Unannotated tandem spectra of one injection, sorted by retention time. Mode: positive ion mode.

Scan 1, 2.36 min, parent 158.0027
55.9351 [0.442]
72.9377 [0.205]
97.0079 [0.426]
106.9921 [0.827]
113.9638 [1.000]
125.0025 [0.910]
128.9507 [0.648]
131.9741 [0.350]
135.9451 [0.329]
146.9612 [0.258]

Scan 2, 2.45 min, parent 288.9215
58.9544 [0.048]
62.9850 [0.052]
90.9770 [1.000]
92.0027 [0.048]
129.9545 [0.049]
137.8226 [0.052]
164.9202 [0.101]
220.9343 [0.265]
261.8979 [0.057]
263.8309 [0.053]

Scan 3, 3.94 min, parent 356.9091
64.9781 [0.054]
80.9484 [0.111]
82.9453 [0.066]
90.9771 [1.000]
96.9222 [0.109]
164.9209 [0.064]
220.9343 [0.610]
271.7029 [0.063]
288.9212 [0.236]
290.8297 [0.056]

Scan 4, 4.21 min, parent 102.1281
56.9655 [0.077]
58.0659 [0.046]
59.0611 [0.105]
60.0451 [0.045]
60.0563 [0.022]
61.0403 [0.038]
74.0970 [0.135]
79.0184 [0.055]
88.0236 [0.021]
102.1280 [1.000]

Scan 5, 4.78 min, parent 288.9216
90.9771 [1.000]
220.9342 [0.259]
242.2485 [0.037]
248.9000 [0.037]

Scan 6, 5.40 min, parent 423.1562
80.9484 [0.219]
82.9454 [0.295]
90.9770 [1.000]
121.8525 [0.042]
158.9638 [0.096]
220.9340 [0.350]
246.1585 [0.053]
258.8943 [0.075]
288.9213 [0.242]
289.1743 [0.053]

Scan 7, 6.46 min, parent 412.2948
80.9483 [0.145]
82.9453 [0.091]
90.9771 [0.343]
158.9640 [0.065]
218.9189 [0.042]
226.9506 [0.063]
240.9955 [0.038]
376.3181 [1.000]
377.3223 [0.240]
412.2951 [0.075]

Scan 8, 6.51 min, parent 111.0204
69.0454 [0.064]
70.0658 [0.074]
72.9378 [0.043]
83.0610 [0.045]
87.0045 [1.000]
88.0047 [0.690]
89.0024 [0.303]
96.0098 [0.116]
97.0098 [0.493]
98.0075 [0.187]

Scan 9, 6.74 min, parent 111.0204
69.0454 [0.059]
70.0657 [0.096]
77.9992 [0.062]
87.0045 [1.000]
88.0047 [0.880]
89.0024 [0.326]
96.0096 [0.069]
97.0098 [0.498]
98.0075 [0.336]
107.0127 [0.037]

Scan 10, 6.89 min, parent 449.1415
80.9484 [0.112]
90.9770 [1.000]
94.9942 [0.061]
134.0435 [0.056]
140.0840 [0.056]
172.8324 [0.063]
237.9839 [0.059]
283.2622 [0.110]
301.2101 [0.126]
395.1407 [0.065]

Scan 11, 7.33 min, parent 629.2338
73.0474 [0.064]
91.0577 [0.073]
299.1388 [0.073]
331.1023 [1.000]
332.1056 [0.175]
343.1025 [0.301]
344.1071 [0.051]
355.0719 [0.080]
373.9767 [0.054]
462.8904 [0.050]

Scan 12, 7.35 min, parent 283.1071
80.9483 [0.148]
115.9642 [0.179]
116.9721 [0.493]
231.8994 [0.187]
233.8996 [1.000]
238.8786 [0.314]
241.8832 [0.161]
243.8839 [0.230]
251.9103 [0.146]
261.8942 [0.962]

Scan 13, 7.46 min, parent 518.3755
57.0706 [0.129]
139.8884 [0.068]
149.0598 [0.099]
165.0107 [0.069]
177.0544 [1.000]
195.0647 [0.177]
213.0755 [0.167]
233.1169 [0.121]
391.3145 [0.065]
459.9880 [0.069]

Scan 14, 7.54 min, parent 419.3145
57.0706 [0.428]
71.0861 [0.901]
72.0895 [0.053]
85.1017 [0.425]
86.1051 [0.055]
102.8632 [0.037]
149.0232 [1.000]
150.0267 [0.043]
251.0812 [0.040]
321.1590 [0.066]

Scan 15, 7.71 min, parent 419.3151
57.0706 [0.234]
71.0861 [0.480]
85.1016 [0.275]
149.0232 [1.000]
150.0265 [0.095]

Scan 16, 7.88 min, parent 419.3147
57.0706 [0.341]
71.0862 [0.665]
72.0896 [0.051]
85.1017 [0.452]
86.1051 [0.032]
149.0232 [1.000]
150.0265 [0.105]
167.0338 [0.032]

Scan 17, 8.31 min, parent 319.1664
64.9781 [0.021]
90.9770 [0.123]
184.8887 [0.328]
213.1139 [0.018]
222.9202 [0.011]
252.8764 [0.052]
262.7552 [0.011]
273.8906 [0.011]
278.1385 [0.011]
319.1660 [1.000]

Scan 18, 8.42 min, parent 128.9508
77.9993 [0.086]
86.0069 [0.068]
87.0045 [1.000]
96.0097 [0.120]
111.9686 [0.056]
113.9639 [0.737]

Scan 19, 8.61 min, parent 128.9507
77.9992 [0.090]
86.0068 [0.066]
87.0045 [1.000]
96.0097 [0.122]
111.9685 [0.052]
113.9638 [0.701]

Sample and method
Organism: Homo sapiens
MS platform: Q Exactive
Material: blood plasma
Project: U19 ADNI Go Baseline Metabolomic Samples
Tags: plasma
Repository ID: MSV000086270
